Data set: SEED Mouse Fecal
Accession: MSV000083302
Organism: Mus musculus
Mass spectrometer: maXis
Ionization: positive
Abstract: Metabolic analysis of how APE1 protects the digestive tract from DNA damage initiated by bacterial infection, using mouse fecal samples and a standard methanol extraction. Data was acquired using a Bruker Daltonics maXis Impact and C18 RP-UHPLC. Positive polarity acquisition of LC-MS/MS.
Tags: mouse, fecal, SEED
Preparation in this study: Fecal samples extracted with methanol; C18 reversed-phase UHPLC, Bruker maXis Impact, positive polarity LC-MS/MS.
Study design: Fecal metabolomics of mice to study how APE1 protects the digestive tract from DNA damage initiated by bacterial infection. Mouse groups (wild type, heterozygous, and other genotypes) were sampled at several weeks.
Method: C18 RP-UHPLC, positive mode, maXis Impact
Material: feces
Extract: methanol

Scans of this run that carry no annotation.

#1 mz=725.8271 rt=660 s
685.435 100
686.438 46
687.441 11
725.829 16

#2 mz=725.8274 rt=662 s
685.434 100
686.438 44
687.441 10
725.828 56

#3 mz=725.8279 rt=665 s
123.041 2
137.058 1
165.054 1
181.082 1
195.100 1
197.077 1
329.157 1
685.434 17
686.438 9
687.443 2
723.364 1
723.468 1
724.245 1
725.828 100

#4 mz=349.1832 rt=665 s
123.042 5
179.068 5
193.081 4
223.093 2
235.126 4
261.182 2
263.129 2
279.120 2
291.159 5
293.133 6
293.166 3
347.182 6
347.253 4
349.183 100

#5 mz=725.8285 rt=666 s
123.041 1
137.055 1
181.081 1
195.097 1
209.078 1
237.110 1
251.124 1
295.151 1
685.436 9
686.438 5
687.442 1
723.996 1
724.245 1
725.828 100

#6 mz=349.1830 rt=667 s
123.040 3
179.067 2
181.084 3
193.081 3
221.116 4
235.131 3
237.111 2
291.122 3
291.156 4
291.226 3
293.136 5
347.217 6
347.252 3
349.183 100

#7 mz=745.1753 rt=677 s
123.042 4
137.057 3
181.083 3
211.097 2
223.094 2
226.951 2
255.118 2
385.181 2
725.493 4
725.825 6
726.159 2
741.664 3
742.675 3
745.175 100

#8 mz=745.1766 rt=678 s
123.041 3
137.057 3
193.083 2
197.077 2
237.110 2
255.120 2
725.491 3
725.828 2
726.164 2
741.636 2
742.628 2
743.612 2
743.646 2
745.176 100

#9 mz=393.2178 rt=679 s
123.040 81
177.088 27
191.027 27
193.081 53
209.074 60
221.115 33
223.092 41
237.110 37
277.140 35
303.226 26
333.203 32
335.178 28
391.204 100
391.247 66

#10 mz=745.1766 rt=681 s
123.041 1
137.055 1
181.084 1
197.077 1
255.122 1
309.164 1
329.154 1
734.085 1
734.463 1
741.672 1
742.662 1
743.615 1
743.666 1
745.176 100

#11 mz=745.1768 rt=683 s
123.042 2
137.057 1
181.082 1
193.081 1
195.097 1
197.081 1
255.119 1
329.156 1
741.597 1
742.684 1
743.368 1
743.489 1
743.612 1
745.176 100

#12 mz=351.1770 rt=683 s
123.041 7
179.067 5
181.084 6
193.082 6
209.079 5
221.113 6
223.096 5
235.095 6
237.111 4
279.155 5
293.133 13
349.183 100
349.236 4
351.180 18

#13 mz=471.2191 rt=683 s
123.042 100
137.057 20
181.082 25
193.082 36
195.100 24
197.077 36
209.078 55
223.093 23
237.110 23
255.120 21
267.120 19
325.162 20
469.247 21
471.216 21

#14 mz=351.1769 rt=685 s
123.040 12
163.072 4
181.084 7
193.084 5
205.080 4
209.078 6
221.115 8
223.094 7
237.109 4
291.155 8
293.138 5
293.174 4
349.183 100
351.180 15

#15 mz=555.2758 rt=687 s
123.042 100
137.055 51
179.068 37
181.083 73
193.083 48
195.100 37
197.079 34
221.113 32
223.090 33
237.109 55
255.115 35
552.631 54
553.287 41
553.370 43

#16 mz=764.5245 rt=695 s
123.041 4
181.084 1
197.078 2
226.951 1
237.109 1
369.189 2
744.845 2
745.174 3
745.503 1
760.917 2
761.033 2
761.378 2
762.487 2
764.524 100

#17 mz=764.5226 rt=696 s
123.041 3
181.084 1
197.076 1
211.097 1
226.952 1
255.121 1
329.158 2
745.176 2
745.505 2
754.482 1
761.419 1
762.632 2
762.930 1
764.523 100

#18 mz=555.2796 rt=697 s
123.041 100
137.056 28
177.087 28
179.067 28
181.083 57
193.083 27
195.100 32
197.078 35
209.078 28
235.130 29
237.110 36
551.633 31
552.635 37
553.370 32

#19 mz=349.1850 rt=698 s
123.042 3
193.083 6
209.076 3
235.130 3
289.135 2
291.125 2
291.158 4
293.136 6
331.146 2
347.154 3
347.182 6
347.216 5
347.252 5
349.183 100

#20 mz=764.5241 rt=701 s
123.042 1
181.082 1
209.077 1
325.163 1
329.157 1
369.191 1
387.198 1
761.260 1
761.402 1
762.489 1
762.644 1
762.777 1
762.922 1
764.524 100

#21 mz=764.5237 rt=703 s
123.041 1
137.056 1
179.067 1
181.083 1
193.083 1
197.076 1
237.108 1
255.121 1
329.158 1
385.187 1
762.622 1
762.784 1
762.918 1
764.524 100

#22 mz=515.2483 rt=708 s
123.042 100
137.058 61
181.083 49
195.100 40
197.078 71
209.080 34
237.109 47
251.124 33
253.102 25
255.120 43
256.263 51
283.263 49
512.506 29
513.266 24

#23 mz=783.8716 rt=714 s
123.041 2
137.057 2
181.085 2
223.094 2
295.149 3
762.633 2
764.193 3
764.522 2
772.610 2
772.740 3
778.246 2
781.534 2
781.717 4
783.871 100

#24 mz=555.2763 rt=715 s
123.041 100
137.057 43
181.082 52
193.082 42
195.098 41
197.078 35
221.116 38
223.094 40
237.109 73
295.151 42
311.150 36
552.637 53
553.291 48
553.370 41

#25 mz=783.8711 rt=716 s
123.041 3
137.056 1
179.102 1
193.086 2
195.099 2
237.109 1
255.122 2
425.212 1
764.525 2
781.364 2
781.525 2
781.707 2
781.741 2
783.871 100

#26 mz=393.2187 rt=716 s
123.042 53
181.085 34
193.084 55
209.080 59
221.114 40
223.094 67
235.127 31
277.176 35
319.187 43
333.164 36
333.204 33
335.182 61
391.204 87
391.244 100

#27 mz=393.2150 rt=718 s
179.067 6
191.069 7
193.082 10
205.086 8
209.077 8
223.093 9
235.130 6
237.109 7
251.125 5
333.202 8
335.181 9
391.205 7
391.244 17
393.210 100

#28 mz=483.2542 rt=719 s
123.041 62
181.083 50
193.082 33
209.078 30
223.093 26
235.129 41
237.111 34
251.124 24
253.102 26
255.121 26
295.154 30
351.179 28
481.260 100
483.255 26

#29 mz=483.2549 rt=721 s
121.063 24
123.041 50
137.057 23
177.087 23
181.083 36
193.083 36
195.099 25
197.078 24
209.076 38
223.093 31
237.108 53
295.150 23
481.258 100
483.261 25

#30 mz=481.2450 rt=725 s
121.062 32
123.041 100
137.057 31
177.088 39
179.067 50
181.083 80
193.082 51
195.097 45
209.076 55
221.114 33
237.109 72
251.124 34
277.141 29
479.261 43

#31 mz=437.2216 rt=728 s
121.061 24
123.041 100
137.057 31
181.084 24
184.889 35
193.083 75
207.098 38
209.078 46
223.093 36
235.094 32
237.110 47
251.126 34
307.154 42
435.227 57

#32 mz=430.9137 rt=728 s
90.977 55
121.064 10
123.041 38
137.058 9
139.073 10
158.963 100
179.067 9
181.079 14
209.078 15
223.093 10
226.951 29
283.118 10
429.248 15
429.287 11

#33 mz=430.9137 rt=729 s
90.977 50
123.040 13
137.058 11
158.964 100
164.078 6
181.083 14
184.890 14
193.084 6
209.079 15
211.091 8
221.112 6
223.092 8
226.950 33
429.206 8

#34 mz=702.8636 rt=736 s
90.977 11
158.964 27
200.951 2
226.951 100
227.953 3
280.895 3
282.892 3
294.939 4
362.926 12
430.913 4
644.008 3
